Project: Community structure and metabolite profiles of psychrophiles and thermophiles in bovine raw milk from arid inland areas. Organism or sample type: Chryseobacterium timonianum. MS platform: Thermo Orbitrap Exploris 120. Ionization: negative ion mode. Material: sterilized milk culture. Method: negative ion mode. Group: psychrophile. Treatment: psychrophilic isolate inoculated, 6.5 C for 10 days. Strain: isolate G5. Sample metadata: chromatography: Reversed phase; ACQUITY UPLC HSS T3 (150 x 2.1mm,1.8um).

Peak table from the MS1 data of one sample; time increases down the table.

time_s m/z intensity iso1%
418 611.115 1.7e5 -
418 882.464 1.4e5 -
418 419.051 1.1e5 -
418 576.476 1.6e5 -
418 817.570 1.4e5 -
418 377.233 1.2e5 -
418 410.247 1.1e5 -
418 689.606 1.1e5 -
418 325.275 1.1e5 -
418 696.615 1.1e5 -
418 563.222 1.0e5 -
418 823.370 9.7e4 -
418 707.489 1.6e5 -
418 733.361 1.2e5 -
418 828.575 1.1e5 -
418 958.743 1.1e5 -
418 707.282 1.8e5 -
418 683.507 1.4e5 -
418 715.129 1.3e5 -
418 787.554 1.1e5 -
419 871.508 1.6e5 -
419 853.184 1.5e5 -
419 449.135 1.1e5 -
419 917.196 1.3e5 -
419 689.514 1.2e5 -
419 835.621 1.0e5 -
419 976.739 1.4e5 -
419 891.174 1.4e5 -
419 509.171 9.4e4 -
420 682.513 1.3e5 -
420 887.560 1.2e5 -
420 826.562 1.1e5 -
420 725.494 1.7e5 -
420 834.523 1.6e5 -
420 125.929 1.2e5 -
420 703.236 1.3e5 -
420 575.110 1.2e5 -
420 600.223 1.1e5 -
420 690.372 1.5e5 -
420 812.341 1.5e5 -
